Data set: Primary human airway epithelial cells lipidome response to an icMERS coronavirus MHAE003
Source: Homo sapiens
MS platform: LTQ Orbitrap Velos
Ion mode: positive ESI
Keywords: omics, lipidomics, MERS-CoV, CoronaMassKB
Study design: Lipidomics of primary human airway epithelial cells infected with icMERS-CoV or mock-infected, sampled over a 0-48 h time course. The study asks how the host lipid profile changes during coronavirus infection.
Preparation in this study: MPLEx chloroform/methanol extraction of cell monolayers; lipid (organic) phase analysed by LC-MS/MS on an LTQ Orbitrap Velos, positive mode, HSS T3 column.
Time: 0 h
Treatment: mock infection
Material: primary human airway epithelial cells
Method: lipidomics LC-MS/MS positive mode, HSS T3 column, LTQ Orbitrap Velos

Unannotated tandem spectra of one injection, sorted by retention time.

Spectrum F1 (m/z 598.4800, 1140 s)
++ 10-50%: 291.2941, 513.4832, 517.6547, 535.5649, 538.6025, 540.6109, 542.5018, 553.6152
+++ >50%: 580.5813, 581.5550

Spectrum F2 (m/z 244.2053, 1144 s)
+ <10%: 124.1600, 144.1707, 184.1845, 188.1265, 197.9218, 209.9672, 213.1796
++ 10-50%: 187.2092
+++ >50%: 209.1685, 227.2263

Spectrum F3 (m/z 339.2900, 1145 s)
++ 10-50%: 113.0967, 127.1614, 149.1859, 163.1523, 217.0652, 255.2970, 279.3430, 293.3663
+++ >50%: 269.2925, 283.2429

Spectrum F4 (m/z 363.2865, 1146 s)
+ <10%: 99.1120, 109.1330, 123.0892, 149.1412, 321.3526, 346.3892
++ 10-50%: 241.2759, 247.1693, 307.1878
+++ >50%: 345.4223

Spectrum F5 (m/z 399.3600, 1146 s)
+ <10%: 382.4496
++ 10-50%: 199.1913, 255.3119, 289.2274, 339.4185, 343.3832, 353.3854, 357.3558
+++ >50%: 299.2448, 381.4202

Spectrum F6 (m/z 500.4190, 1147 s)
++ 10-50%: 210.2247, 365.4068, 379.3165, 441.5204, 443.5453, 445.4074, 455.4951, 482.6895, 484.4671
+++ >50%: 483.5420

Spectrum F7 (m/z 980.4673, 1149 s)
+ <10%: 280.8767, 325.1796, 493.2573
++ 10-50%: 133.0854, 135.0801, 209.1172, 227.0821, 227.1997, 309.2779
+++ >50%: 980.4599

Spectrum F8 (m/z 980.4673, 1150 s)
+ <10%: 494.1026, 737.6504, 842.1687, 962.7711
++ 10-50%: 227.0903, 511.3437, 963.7985
+++ >50%: 493.3667, 777.5765, 795.5693

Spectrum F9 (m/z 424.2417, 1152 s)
+ <10%: 353.4377, 367.4031, 368.3318, 379.4392, 388.3716, 405.4905, 407.3943
++ 10-50%: 322.2851, 323.2646
+++ >50%: 406.3965

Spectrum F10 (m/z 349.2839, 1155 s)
++ 10-50%: 119.1597, 139.1666, 179.1175, 193.2398, 237.1306, 321.3979
+++ >50%: 109.0672, 149.1974, 189.2039, 293.3425

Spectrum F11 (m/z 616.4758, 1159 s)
+ <10%: 503.6958, 514.5557, 558.6311, 575.6790, 598.6720, 599.6571, 604.9431
++ 10-50%: 476.2582, 504.5810
+++ >50%: 557.6991

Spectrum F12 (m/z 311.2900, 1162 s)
+ <10%: 125.1538, 169.1897
++ 10-50%: 109.1377, 127.1436, 137.1700, 149.1606, 177.2086, 179.2281, 205.2601
+++ >50%: 151.1713

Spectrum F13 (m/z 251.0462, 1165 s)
+ <10%: 109.1331, 113.1333, 117.1542, 121.0692, 167.0884, 215.2424
++ 10-50%: 123.1618, 154.1318, 234.2393
+++ >50%: 233.2886

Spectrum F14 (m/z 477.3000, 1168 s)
+ <10%: 364.3667, 422.0464, 433.4597, 458.5070, 460.4393
++ 10-50%: 365.3498, 420.4451, 459.5141
+++ >50%: 421.3878

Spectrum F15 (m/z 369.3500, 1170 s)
+ <10%: 138.1106, 183.2165, 285.2595, 287.2927, 295.2768
++ 10-50%: 247.2310, 313.3005, 327.3511, 352.4235
+++ >50%: 351.4354

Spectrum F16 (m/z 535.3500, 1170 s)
+ <10%: 422.4966, 423.4788, 477.4612, 479.4374, 490.5779, 516.6168
++ 10-50%: 255.2957, 476.3952, 517.5707
+++ >50%: 475.4017

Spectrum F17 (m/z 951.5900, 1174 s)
+ <10%: 309.1142, 419.2316, 420.2391
++ 10-50%: 251.0463, 252.0501, 308.1119, 365.1768
+++ >50%: 307.1086, 363.1709, 364.1743

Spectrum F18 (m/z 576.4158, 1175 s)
++ 10-50%: 437.6742, 475.5009, 476.5514, 518.6088, 531.5994, 557.6711, 559.5916
+++ >50%: 464.5349, 477.4834, 558.6274

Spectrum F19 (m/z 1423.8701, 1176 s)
++ 10-50%: 575.7144, 665.7556, 871.6884, 949.7350, 1076.0244, 1103.4504, 1343.6909, 1353.1901, 1405.3864
+++ >50%: 1254.4983

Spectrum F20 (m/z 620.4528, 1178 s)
++ 10-50%: 184.1494, 508.4767, 535.3279, 557.6184, 560.6918, 562.5903, 576.6254, 603.6154, 608.9725
+++ >50%: 602.6028

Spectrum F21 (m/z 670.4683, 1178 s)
++ 10-50%: 557.6268, 558.5742, 610.9915, 611.6346, 640.8405, 652.6313, 653.5322, 654.8268
+++ >50%: 195.0629, 196.1700

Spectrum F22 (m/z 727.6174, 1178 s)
+ <10%: 99.0438, 111.0438, 133.0855, 322.2341, 476.3571, 588.4816
++ 10-50%: 256.2346, 727.6177
+++ >50%: 140.1430, 255.2312

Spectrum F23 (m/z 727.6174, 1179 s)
+ <10%: 573.7152, 708.9402, 711.5549
++ 10-50%: 255.3109, 476.5038, 615.6821, 709.7881
+++ >50%: 588.6734, 710.6860

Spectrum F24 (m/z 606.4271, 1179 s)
+ <10%: 478.5021
++ 10-50%: 184.1374, 476.5074, 477.5674, 587.6973, 589.6481, 597.9654
+++ >50%: 493.5535, 494.5356, 588.6848

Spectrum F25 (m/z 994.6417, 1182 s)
+ <10%: 770.2183, 776.7028, 856.3608, 883.2861, 933.9943, 967.0181, 976.9525, 977.8810
+++ >50%: 519.4616, 520.4636

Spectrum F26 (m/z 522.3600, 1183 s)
+ <10%: 184.8090, 420.4313, 421.4363, 475.5273, 503.7621, 505.3773
++ 10-50%: 476.4511
+++ >50%: 184.0836, 477.4304, 504.5124

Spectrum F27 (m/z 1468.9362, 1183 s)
+ <10%: 939.8856, 1012.9875, 1225.9819, 1243.9279
++ 10-50%: 993.0131, 994.0846, 1368.8112, 1414.3442
+++ >50%: 994.8412, 995.9260

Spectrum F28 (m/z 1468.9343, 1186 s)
+ <10%: 1061.9923, 1241.2604, 1264.0725, 1413.2396
++ 10-50%: 993.1069, 993.8828, 995.8235, 1412.2511, 1460.0713
+++ >50%: 994.8257

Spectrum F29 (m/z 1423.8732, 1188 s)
++ 10-50%: 585.6533, 899.9381, 907.8131, 929.9867, 950.8817, 971.0275, 1252.7101, 1408.2922
+++ >50%: 1268.4689, 1387.6729

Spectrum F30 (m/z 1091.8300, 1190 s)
+ <10%: 619.0122, 949.9214, 986.9612, 1033.9668, 1034.9296, 1050.0546, 1074.0092
++ 10-50%: 615.7922, 617.8785
+++ >50%: 616.7976
